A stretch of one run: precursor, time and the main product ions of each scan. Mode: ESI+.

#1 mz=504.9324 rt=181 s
m/z: 110.0699,129.1026,183.1473,195.0775,213.0872,215.1386,216.1374,221.1265,258.1043,291.1329
Abundance: 58,71,100,54,56,88,62,57,52,62

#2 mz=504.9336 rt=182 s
m/z: 129.1008,136.0744,147.1128,183.1510,185.1263,187.1437,212.1020,258.1438,292.1394,308.1593
Abundance: 100,52,50,72,58,60,62,56,50,52

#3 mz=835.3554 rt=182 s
m/z: 185.0922,213.0868,244.0921,284.1235,316.1118,413.1687,454.2302,528.1893,745.2938,746.3019
Abundance: 40,78,69,45,97,60,72,100,72,46

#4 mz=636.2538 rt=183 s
m/z: 129.1029,130.0527,136.0809,155.0815,171.1045,183.1486,185.0920,201.0841,213.0855,230.1513
Abundance: 55,29,32,38,30,46,100,31,45,27

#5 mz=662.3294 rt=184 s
m/z: 129.1018,184.1087,195.0765,203.0684,212.1021,217.0840,266.1467,308.1578,325.1859,388.0971
Abundance: 100,54,46,37,60,39,49,63,79,73

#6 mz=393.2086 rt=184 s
m/z: 110.0725,112.0822,120.0805,136.0739,175.1193,183.1078,204.1327,237.1441,301.1832,393.2065
Abundance: 20,16,26,18,15,13,12,13,30,100

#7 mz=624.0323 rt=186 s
m/z: 393.9708,413.9763,415.9706,455.9871,475.9909,477.9877,540.0040,558.0146,622.0285,624.0324
Abundance: 4,2,2,2,3,6,13,5,100,3

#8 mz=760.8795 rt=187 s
m/z: 240.1331,259.0925,342.1286,360.1394,413.1642,426.2298,431.1750,444.2457,546.2907,612.3342
Abundance: 52,24,100,41,53,24,35,29,29,31

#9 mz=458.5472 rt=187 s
m/z: 110.0708,120.0802,129.1016,162.0894,199.1063,207.1117,208.1170,235.1072,267.1083,413.2101
Abundance: 48,46,15,25,24,100,14,15,21,25

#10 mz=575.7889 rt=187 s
m/z: 120.0819,129.1035,185.1651,187.1147,199.1814,201.1216,213.1584,244.1271,350.1377,353.1112
Abundance: 45,55,31,26,100,29,39,32,28,28

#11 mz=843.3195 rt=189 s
m/z: 167.0836,185.0913,213.0889,216.0974,218.1112,326.1696,413.1705,454.2323,528.1991,843.3254
Abundance: 28,91,100,32,27,73,26,52,27,45

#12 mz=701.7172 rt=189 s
m/z: 129.1015,169.0979,240.1341,241.0785,311.1738,316.1140,342.1278,360.1418,408.2321,471.3316
Abundance: 33,59,100,62,37,40,90,34,36,35

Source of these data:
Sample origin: Mus musculus
Mass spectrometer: maXis
Preparation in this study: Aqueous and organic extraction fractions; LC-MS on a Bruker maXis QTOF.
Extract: aqueous
Dataset: Mouse dataset
Keywords: Mouse
